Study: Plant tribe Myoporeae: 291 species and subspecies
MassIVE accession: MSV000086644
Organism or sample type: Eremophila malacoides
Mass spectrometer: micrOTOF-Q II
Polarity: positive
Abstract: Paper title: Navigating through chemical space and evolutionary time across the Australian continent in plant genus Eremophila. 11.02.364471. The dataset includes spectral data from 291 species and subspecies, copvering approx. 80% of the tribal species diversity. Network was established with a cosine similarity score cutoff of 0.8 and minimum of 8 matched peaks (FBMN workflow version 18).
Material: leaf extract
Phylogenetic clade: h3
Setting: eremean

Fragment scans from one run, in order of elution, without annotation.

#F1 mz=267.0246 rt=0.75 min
strong (>30%): 98.9764
medium (5-30%): 239.0479 221.0330 179.0255 161.0071 160.0098 158.9960 139.9826 131.0002 128.9966 124.9895 122.0749 116.9888
weak (<5%): 185.0225 180.9653 157.0040

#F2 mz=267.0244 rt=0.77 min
strong (>30%): 98.9751
medium (5-30%): 239.0601 221.0344 179.0302 161.0125 158.9969 154.9988 131.9980 131.0001 124.9910 122.0704
weak (<5%): 179.0694 167.0143 159.9993 146.9985 143.0005 116.9894 84.9566

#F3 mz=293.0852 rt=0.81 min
strong (>30%): 202.0599
medium (5-30%): 221.0349 203.0578 193.0560 184.0503 171.0423 169.0394 162.0370 156.0365 147.0335 141.0309 129.0279 120.0247 111.0190
weak (<5%): 165.0397 138.0288 132.0246 125.0175

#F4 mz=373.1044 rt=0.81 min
strong (>30%): 282.0818 201.0519 192.0467
medium (5-30%): 293.0531 283.0925 281.0542 239.0437 221.0366 210.0556 202.0591 194.0713 171.0401 156.0357 150.0353 145.0474 127.0423 85.0281 69.0322

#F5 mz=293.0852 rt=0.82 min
strong (>30%): 202.0600
medium (5-30%): 221.0337 193.0535 184.0479 171.0425 156.0365 147.0304 141.0287 129.0290 111.0214
weak (<5%): 165.0410 163.0475 162.0372 138.0258 132.0280 123.0219 120.0252 69.0321

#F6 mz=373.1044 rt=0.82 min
strong (>30%): 282.0797 201.0527 192.0465
medium (5-30%): 283.0840 281.0549 221.0346 202.0597 194.0699 193.0571 183.0433 171.0441 156.0377 99.0440 97.0258 85.0301
weak (<5%): 210.0552 150.0320 87.0395

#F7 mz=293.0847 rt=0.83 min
strong (>30%): 202.0613
medium (5-30%): 221.0320 193.0535 184.0516 171.0407 163.0433 156.0361 153.0298 147.0294 141.0311 129.0294 120.0258 111.0213 102.0158
weak (<5%): 162.0361 134.0203 125.0177 123.0204

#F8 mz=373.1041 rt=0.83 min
strong (>30%): 282.0823 201.0531 192.0471
medium (5-30%): 283.0929 281.0590 221.0352 210.0586 202.0608 194.0710 156.0360 69.0336
weak (<5%): 293.0436 193.0471 183.0393 171.0391 162.0353 127.0417 85.0294

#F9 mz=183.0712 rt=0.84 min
strong (>30%): 69.0330
medium (5-30%): 136.0920 111.0454 85.0276 84.0502 83.0479 81.0310 73.0291 71.0505 61.0247
weak (<5%): 91.0531

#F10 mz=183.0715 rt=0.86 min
strong (>30%): 85.0280 83.0487 69.0332
medium (5-30%): 136.0752 123.0525 111.0438 99.0451 95.0484 91.0564 90.9829 87.0442 81.0322 73.0445 73.0264 71.0453 65.0413 61.0268 53.0472

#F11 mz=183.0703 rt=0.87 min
strong (>30%): 85.0296 69.0331
medium (5-30%): 136.0795 111.0484 108.0579 99.0451 95.0488 93.0750 91.0555 87.0455 83.0486 81.0367 79.0549 73.0271 70.0377 65.0401 61.0263 57.0363

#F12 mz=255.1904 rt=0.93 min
strong (>30%): 196.1712 72.0806
medium (5-30%): 197.1707 195.1571 194.1598 176.1414 153.0582 149.0592 126.0918 124.1112 119.0789 110.0942 107.0849 105.0695 84.0832 81.0675 79.0528 70.0666

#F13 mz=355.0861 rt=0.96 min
strong (>30%): 163.0401
medium (5-30%): 196.1712 177.0522 164.0428 145.0271 117.0331
weak (<5%): 235.0645 181.0472 177.1306 146.0263 137.0589 135.0414 127.0362 89.0424 85.0307

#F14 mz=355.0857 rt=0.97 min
strong (>30%): 163.0390
medium (5-30%): 177.0567 164.0420
weak (<5%): 201.0741 197.1240 196.1694 186.0386 178.0567 168.0663 145.0326 89.0348 83.0519

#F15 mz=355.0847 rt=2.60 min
strong (>30%): 163.0394
medium (5-30%): 177.0543 164.0416 135.0431
weak (<5%): 165.0460 145.0608 145.0180 129.0605 107.0498 89.0381

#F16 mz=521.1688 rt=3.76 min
strong (>30%): 177.0552
medium (5-30%): 339.1090 178.0567 145.0220
weak (<5%): 321.0970 309.2106 195.0607

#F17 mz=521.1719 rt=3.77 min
strong (>30%): 177.0546
medium (5-30%): 339.1107 178.0554
weak (<5%): 321.0920 283.1468 145.0283

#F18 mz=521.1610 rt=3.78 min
strong (>30%): 177.0548
medium (5-30%): 340.1085 339.1086 321.0991 219.1026 178.0605
weak (<5%): 195.0621 131.0497 87.0455

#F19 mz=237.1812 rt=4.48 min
strong (>30%): 178.1587 107.0873 70.0665
medium (5-30%): 179.1610 178.2258 149.1177 121.0978 110.0970 109.0966 105.0683 81.0680 79.0556 72.0805 71.0631 67.0541

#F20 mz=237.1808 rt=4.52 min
strong (>30%): 178.1586 70.0640
medium (5-30%): 179.1768 150.1290 149.0983 136.1117 135.1035 120.0766 110.0964 109.1017 107.0868 93.0745 91.0538 81.0693 79.0525 73.0854 72.0818 67.0540

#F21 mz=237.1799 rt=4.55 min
strong (>30%): 178.1590 110.0968 107.0854 70.0659
medium (5-30%): 201.1629 179.1635 136.1143 131.9682 122.1116 121.0972 109.1006 108.0868 93.0690 91.0543 81.0673 79.0548 72.0792 67.0525

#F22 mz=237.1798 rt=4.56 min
strong (>30%): 178.1590 107.0847 70.0645
medium (5-30%): 229.2792 179.1630 176.1482 121.0979 110.1315 110.0990 109.1006 108.0883 93.0710 84.0824 81.0695 79.0527 72.0813 71.0676 67.0551

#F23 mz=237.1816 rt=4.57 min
strong (>30%): 178.1595 110.0979 107.0873 70.0661
medium (5-30%): 179.1600 149.1019 136.1109 124.1137 121.1019 110.1272 109.0987 105.0721 93.0667 91.0556 81.0733 79.0540 72.0801 67.0533

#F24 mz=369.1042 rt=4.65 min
strong (>30%): 177.0546
medium (5-30%): 178.0581 145.0277
weak (<5%): 177.1187 117.0342

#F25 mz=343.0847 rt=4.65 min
strong (>30%): 177.0549
medium (5-30%): 178.0567 145.0284
weak (<5%): 179.0606 146.0361 117.0366

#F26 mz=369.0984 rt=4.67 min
strong (>30%): 177.0551
medium (5-30%): 178.0612 145.0279
weak (<5%): 195.0620 149.0569 146.0312 117.0375

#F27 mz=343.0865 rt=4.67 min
strong (>30%): 177.0546 145.0299
medium (5-30%): 178.0587
weak (<5%): 149.0564 146.0327 117.0329

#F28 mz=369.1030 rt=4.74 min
strong (>30%): 177.0552
medium (5-30%): 178.0572 145.0286
weak (<5%): 195.0741 149.0593 146.0351

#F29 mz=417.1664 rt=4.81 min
strong (>30%): 149.0970
medium (5-30%): 223.1275 150.1009 141.0177 123.0071 121.1005
weak (<5%): 339.0810 325.1222 241.1496 151.1349 149.1621 85.0297 79.0543

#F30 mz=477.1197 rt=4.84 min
strong (>30%): 177.0555 163.0383
medium (5-30%): 325.0880 321.0859 197.0768 181.0531 180.1795 178.0624 164.0533 153.0564 149.0878 145.0432 139.0411 123.0449 121.0284 97.0268 85.0280
weak (<5%): 181.1842

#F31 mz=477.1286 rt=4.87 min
strong (>30%): 177.0536 163.0391
medium (5-30%): 325.0902 283.0783 267.0840 247.1460 243.0604 181.0529 179.0653 178.0574 164.0389 145.0277 139.0355 123.0490 99.0461 97.0282
weak (<5%): 331.1447 101.0592

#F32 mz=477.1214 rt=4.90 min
strong (>30%): 177.0541 163.0394
medium (5-30%): 325.0919 265.0731 195.0616 180.1687 178.0572 164.0395 153.0524 121.0294 119.0644
weak (<5%): 307.0642 283.0904 205.0888 181.0509 178.1205 149.1029 97.0294

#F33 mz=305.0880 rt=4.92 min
strong (>30%): 105.0335
medium (5-30%): 165.0546 137.0577 119.0514 110.0668 109.0664 107.0486 106.0380 91.0544 81.0713 79.0564 77.0364 69.0330
weak (<5%): 193.1559 147.0458 95.0481

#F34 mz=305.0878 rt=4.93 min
strong (>30%): 105.0347
medium (5-30%): 165.0519 137.0588 123.0432 121.0716 119.0489 109.0668 106.0366 93.0700 91.0533 82.0750 81.0682 81.0325 79.0527 77.0342
weak (<5%): 97.0415 69.0320

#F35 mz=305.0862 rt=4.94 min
strong (>30%): 109.0641 105.0341
medium (5-30%): 165.0510 137.0572 123.0435 119.0499 106.0394 95.0491 91.0549 81.0690 79.0539 77.0414 69.0323
weak (<5%): 214.9860 155.0697 107.0828 99.0381 81.0378

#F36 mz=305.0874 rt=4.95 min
strong (>30%): 105.0331 81.0684
medium (5-30%): 165.0584 137.0980 137.0590 123.0429 119.0482 109.0659 106.0389 91.0538 81.0332 79.0544 77.0667 77.0392
weak (<5%): 181.0299 110.0707 103.0527 69.0328

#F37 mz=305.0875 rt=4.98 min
strong (>30%): 137.0617 119.0489 109.0654 105.0339 91.0538 81.0693
medium (5-30%): 165.0577 123.0450 121.0608 117.0449 107.0491 106.0373 79.0543 77.0377 71.0173 69.0317
weak (<5%): 138.0698 81.0344

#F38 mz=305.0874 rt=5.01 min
strong (>30%): 105.0335 91.0529 81.0693
medium (5-30%): 165.0569 138.0627 137.0602 123.0453 121.0612 119.0514 109.0678 106.0355 92.0606 81.0333 79.0561 77.0373 69.0332
weak (<5%): 110.0691 96.0648

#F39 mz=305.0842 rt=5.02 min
strong (>30%): 137.0559 109.0648 105.0335 81.0683
medium (5-30%): 165.0562 147.0439 135.0882 123.0458 119.0495 106.0355 91.0536 79.0531 77.0399 67.0546
weak (<5%): 256.1177 95.0471 93.0838 81.0331

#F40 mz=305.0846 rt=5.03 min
strong (>30%): 105.0332
medium (5-30%): 165.0534 137.0597 123.0496 119.0486 111.0413 109.0633 108.0530 106.0348 95.0494 91.0544 81.0691 79.0546 77.0392 69.0346
weak (<5%): 148.9861 78.0400 67.0597

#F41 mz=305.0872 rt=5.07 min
strong (>30%): 105.0332 91.0542 81.0692
medium (5-30%): 165.0523 147.0452 137.0607 123.0418 120.0490 119.0470 109.0645 107.0489 106.0365 81.0351 79.0569 77.0391 69.0333
weak (<5%): 95.0500 67.0525

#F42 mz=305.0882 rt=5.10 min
strong (>30%): 109.0639 105.0331
medium (5-30%): 165.0542 137.0596 123.0433 119.0510 107.0462 106.0401 91.0535 81.0685 79.0543 77.0391 69.0335
weak (<5%): 169.2108 110.0657 101.0665 94.0702 81.0358

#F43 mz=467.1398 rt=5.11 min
strong (>30%): 165.0552 105.0334
medium (5-30%): 287.0937 183.0665 147.0443 145.0499 137.0619 127.0390 123.0464 121.0322 119.0500 109.0647 106.0366 97.0292 91.0504 85.0277 81.0717 55.0585

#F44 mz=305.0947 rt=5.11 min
strong (>30%): 109.0655 105.0343 81.0697
medium (5-30%): 165.0595 148.0428 147.0492 137.0612 123.0454 120.0439 119.0539 106.0389 91.0546 79.0538 77.0393
weak (<5%): 176.9691 163.0371 69.0335 66.0478

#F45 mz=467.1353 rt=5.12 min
strong (>30%): 165.0543 105.0342
medium (5-30%): 305.1019 287.0919 251.0697 183.0657 166.0604 147.0392 145.0491 137.0608 127.0423 123.0423 119.0506 109.0647 106.0350 97.0280 91.0510 85.0272

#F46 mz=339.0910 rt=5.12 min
strong (>30%): 177.0558
medium (5-30%): 321.0974 240.1543 178.0580 145.0278 127.0398 117.0347 109.0271 103.0567 91.0556 89.0577 85.0288 81.0331

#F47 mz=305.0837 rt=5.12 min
strong (>30%): 109.0634 105.0332
medium (5-30%): 165.0554 147.0442 137.0601 123.0411 119.0499 110.0686 106.0374 95.0491 91.0556 81.0683 79.0564 77.0392 69.0301
weak (<5%): 97.0328 80.0539 69.0520

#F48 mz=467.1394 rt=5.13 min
strong (>30%): 165.0543 119.0484 105.0332
medium (5-30%): 287.0884 183.0648 166.0523 147.0446 145.0515 137.0617 127.0417 123.0428 109.0649 109.0264 106.0370 91.0544 87.0448 85.0301 81.0698

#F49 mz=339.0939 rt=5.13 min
strong (>30%): 177.0542 145.0305
medium (5-30%): 178.0565 127.0634 109.0290 99.0426 91.0566 85.0301 81.0359 69.0323
weak (<5%): 235.1483 177.1246

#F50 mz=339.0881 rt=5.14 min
strong (>30%): 177.0548
medium (5-30%): 178.0589 147.0256 145.0279 129.0709 109.0252 91.0533 85.0278
weak (<5%): 322.0842 178.1515 93.0727 69.0325

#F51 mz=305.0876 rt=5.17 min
strong (>30%): 105.0337 81.0698
medium (5-30%): 165.0546 137.0572 123.0427 119.0495 109.0658 106.0367 95.0483 91.0554 82.0721 81.0322 79.0528 77.0357 69.0341
weak (<5%): 166.0549 147.0422 71.0131

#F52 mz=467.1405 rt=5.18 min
strong (>30%): 165.0543 105.0337
medium (5-30%): 287.0898 183.0653 166.0550 147.0437 145.0512 137.0610 127.0408 123.0426 119.0492 109.0639 106.0376 97.0291 91.0536 85.0279 79.0521 69.0331

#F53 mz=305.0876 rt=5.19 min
strong (>30%): 105.0335
medium (5-30%): 165.0539 137.0603 119.0492 109.0635 106.0343 95.0493 91.0535 81.0688 81.0322 79.0541 77.0382 69.0317
weak (<5%): 147.0438 138.0660 123.0454 110.0676 92.0585

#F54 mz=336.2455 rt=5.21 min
strong (>30%): 178.1600 177.0533
medium (5-30%): 193.1645 179.1595 163.0332 147.0391 145.0300 127.0468 101.0849 81.0310 70.0665 69.0337

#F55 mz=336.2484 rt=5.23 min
strong (>30%): 178.1590 177.0548
medium (5-30%): 179.1604 157.1189 149.0905 145.0312 101.0739 92.0575 70.0644
weak (<5%): 113.0804 109.0986 91.0554 81.0405

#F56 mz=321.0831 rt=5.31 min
strong (>30%): 147.0444
medium (5-30%): 165.0532 148.0458 139.0400 119.0464 111.0449
weak (<5%): 123.0404 111.0792 107.9043

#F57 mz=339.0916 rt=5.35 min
strong (>30%): 177.0540
medium (5-30%): 178.0569 145.0286 127.0354 91.0533 81.0313 69.0329
weak (<5%): 149.1032 146.0780 133.1141 117.0365 109.0291 85.0301

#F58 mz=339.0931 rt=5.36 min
strong (>30%): 177.0556 145.0282
medium (5-30%): 321.0916 178.0586 161.0804 127.0436 99.0436 91.0546 85.0327 82.0370 81.0351 69.0307
weak (<5%): 277.0544 149.0584 146.0343 109.0230 93.0708

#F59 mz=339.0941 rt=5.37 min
strong (>30%): 177.0568 145.0287
medium (5-30%): 178.0584 149.0588 117.0312 109.0298 91.0539 85.0252 81.0323 69.0332
weak (<5%): 263.0921 137.0733 97.0288

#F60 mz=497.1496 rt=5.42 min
strong (>30%): 283.0775 265.0700 139.0355 121.0273
medium (5-30%): 267.0945 266.0649 249.0792 195.0709 193.1219 179.0690 145.0449 127.0370 122.0298 105.0732 105.0331 97.0276
weak (<5%): 405.1128 308.0741

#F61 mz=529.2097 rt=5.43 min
strong (>30%): 177.0542
medium (5-30%): 340.1105 339.1066 195.0655 178.0579
weak (<5%): 321.0972 167.1129 163.0366 149.0633 145.0295 137.0952 133.0653 120.0876 109.1230

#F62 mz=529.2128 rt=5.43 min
strong (>30%): 177.0550
medium (5-30%): 339.1105 178.0597 145.0316
weak (<5%): 340.0900 321.0982 195.0656 179.0635 155.1091 137.0988 127.0407

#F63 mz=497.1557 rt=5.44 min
strong (>30%): 283.0838 121.0285
medium (5-30%): 267.0834 266.0781 265.0738 179.0739 163.0340 145.0459 139.0394 122.0293 105.0338 97.0277
weak (<5%): 329.2303 322.2178 284.0794 268.0859 180.0770 127.0396

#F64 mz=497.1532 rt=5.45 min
strong (>30%): 283.0815 265.0674 139.0407 121.0273
medium (5-30%): 419.7453 284.0795 249.0797 206.0484 197.0775 179.0680 169.0410 163.0467 151.0744 145.0513 127.0371 122.0304 97.0278 85.0285

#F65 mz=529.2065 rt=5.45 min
strong (>30%): 177.0548
medium (5-30%): 339.1032 178.0558
weak (<5%): 340.1001 321.1013 311.1310 195.0629 155.1050 145.0289 137.0941 125.1149

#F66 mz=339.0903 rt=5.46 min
strong (>30%): 177.0538
medium (5-30%): 178.0587 167.1074 149.0966 145.0296 139.0385 121.1011 111.0444 109.0257 85.0276 83.0476 81.0337
weak (<5%): 195.0573 179.0649 149.1363 149.0658 105.0344 95.0843

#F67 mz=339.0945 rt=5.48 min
strong (>30%): 177.0556 145.0287 139.0386 111.0445
medium (5-30%): 321.1130 178.0565 167.1064 149.0944 125.0636 121.1027 121.0265 109.0268 93.0723 85.0313 83.0487 81.0686 81.0333 69.0326

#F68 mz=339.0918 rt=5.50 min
strong (>30%): 177.0555 145.0313 139.0390 111.0445
medium (5-30%): 178.0579 167.1100 149.0966 125.0597 121.1003 95.0853 93.0679 83.0488 81.0327
weak (<5%): 195.0698 157.0482 146.0303 109.0309 81.0685

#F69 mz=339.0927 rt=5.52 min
strong (>30%): 177.0561 139.0394 111.0439
medium (5-30%): 178.0623 167.1071 149.0940 145.0304 139.1197 125.0586 121.1003 109.0303 95.0829 85.0257 83.0505 81.0707 81.0342 69.0329
weak (<5%): 157.0481

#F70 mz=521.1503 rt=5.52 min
strong (>30%): 177.0545
medium (5-30%): 339.1398 339.1003 321.0984 178.0531 165.0537
weak (<5%): 340.1107 309.1297 167.1028 165.0902 151.0724 149.0937 147.0461 145.0302

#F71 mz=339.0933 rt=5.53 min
strong (>30%): 177.0548 145.0292 139.0393 111.0444
medium (5-30%): 178.0613 167.1090 149.0969 139.1109 125.0574 121.1016 117.0329 109.0303 95.0846 93.0324 85.0286 81.0684 81.0344 67.0556

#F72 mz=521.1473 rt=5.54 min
strong (>30%): 177.0561
medium (5-30%): 339.1027 321.0916 311.1524 241.0787 195.1020 178.0600 165.0525 149.0961 145.0283 137.0711 119.0475
weak (<5%): 341.1253 329.1845 314.1181 183.0633 167.1109 149.0648

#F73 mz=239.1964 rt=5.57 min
strong (>30%): 180.1747
medium (5-30%): 181.1762 110.0957 109.0999 72.0803 70.0620 67.0554
weak (<5%): 181.2327 164.1115 126.1269 124.1077 121.0546 108.0832 95.0824 93.0713

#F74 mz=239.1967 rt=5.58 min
strong (>30%): 180.1744
medium (5-30%): 181.1785 110.0988 109.1011 72.0805 70.0649
weak (<5%): 108.0854 81.0684 69.0695 67.0538
